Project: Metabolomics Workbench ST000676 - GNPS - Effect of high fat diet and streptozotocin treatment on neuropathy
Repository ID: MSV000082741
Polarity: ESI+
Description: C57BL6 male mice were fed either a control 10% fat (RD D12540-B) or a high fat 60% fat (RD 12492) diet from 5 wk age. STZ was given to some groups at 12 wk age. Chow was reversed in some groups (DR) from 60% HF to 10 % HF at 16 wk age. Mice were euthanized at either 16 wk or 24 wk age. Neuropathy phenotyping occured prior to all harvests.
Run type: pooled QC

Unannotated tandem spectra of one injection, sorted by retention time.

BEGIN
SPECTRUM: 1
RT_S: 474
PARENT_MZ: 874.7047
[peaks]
689.643|100.0
816.648|25.9
184.072|2.3
END

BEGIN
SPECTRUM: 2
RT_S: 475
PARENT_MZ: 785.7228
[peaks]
767.659|100.0
605.606|41.2
264.268|16.3
587.593|12.6
265.272|10.8
604.602|7.7
623.610|6.2
589.609|2.2
586.591|2.1
END

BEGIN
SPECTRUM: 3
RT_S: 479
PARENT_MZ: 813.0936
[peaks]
794.680|100.0
632.632|87.2
650.645|74.2
614.615|12.0
631.623|9.6
263.256|8.3
184.073|8.2
262.254|8.1
264.266|7.8
265.272|5.2
284.295|4.2
630.620|4.1
266.279|3.2
795.681|3.1
651.648|2.7
613.610|2.4
633.635|2.3
602.613|2.0
END

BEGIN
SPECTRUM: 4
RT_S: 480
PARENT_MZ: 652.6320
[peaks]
634.614|100.0
652.636|80.9
616.602|21.9
264.269|20.7
604.606|8.2
381.299|6.8
379.286|6.1
355.284|5.8
575.501|4.8
547.482|4.2
252.267|3.7
59.063|3.3
407.314|2.5
282.276|2.2
END

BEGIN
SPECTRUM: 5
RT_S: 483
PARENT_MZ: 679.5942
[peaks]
679.602|100.0
59.064|22.6
663.466|11.5
662.449|4.9
661.646|4.9
661.611|3.6
581.548|3.4
381.299|2.8
631.614|2.4
382.312|1.8
574.472|1.1
END

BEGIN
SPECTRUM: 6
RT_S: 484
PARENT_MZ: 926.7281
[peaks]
868.679|100.0
926.728|33.9
184.073|8.0
741.674|3.7
866.610|2.7
866.639|2.5
END

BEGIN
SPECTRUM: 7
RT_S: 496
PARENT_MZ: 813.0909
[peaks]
794.689|100.0
632.633|71.2
264.269|36.3
650.644|27.1
614.621|13.2
265.272|7.6
795.693|6.6
631.622|4.1
282.277|3.8
633.634|3.7
634.642|3.2
252.267|3.0
266.277|2.7
602.621|2.2
616.645|2.1
END

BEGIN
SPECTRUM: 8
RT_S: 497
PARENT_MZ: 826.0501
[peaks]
807.692|100.0
645.638|37.1
262.253|10.3
263.257|6.1
766.615|5.3
663.648|5.2
627.614|4.6
644.641|4.3
627.647|3.5
664.678|3.1
265.272|3.0
264.269|2.9
615.633|2.4
815.723|2.4
815.699|2.4
664.653|2.3
382.408|2.3
END

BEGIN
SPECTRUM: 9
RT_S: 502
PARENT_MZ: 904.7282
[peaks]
846.683|100.0
904.732|40.4
845.684|14.0
184.072|6.6
END

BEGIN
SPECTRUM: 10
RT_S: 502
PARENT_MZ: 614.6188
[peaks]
579.534|100.0
341.304|48.1
313.273|46.6
614.620|30.3
264.268|22.8
327.291|7.7
597.548|5.5
END

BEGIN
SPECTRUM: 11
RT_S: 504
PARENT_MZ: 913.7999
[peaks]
913.804|100.0
812.688|18.7
812.713|13.8
794.658|9.5
855.717|7.0
855.666|6.0
794.596|5.8
493.371|5.7
794.701|5.6
854.631|5.3
102.126|4.7
826.559|4.6
854.681|4.0
632.616|3.7
853.649|3.7
632.643|3.4
846.635|3.3
826.580|3.3
689.640|3.2
614.615|3.0
650.655|2.9
910.883|2.8
494.368|2.5
668.657|2.4
631.501|2.3
796.690|2.3
495.402|2.0
633.636|2.0
END

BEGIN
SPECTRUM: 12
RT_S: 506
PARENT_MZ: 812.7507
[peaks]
794.685|100.0
632.633|50.6
264.268|20.1
614.622|16.4
650.644|7.5
282.279|3.0
616.636|2.8
602.621|2.5
252.269|2.0
END
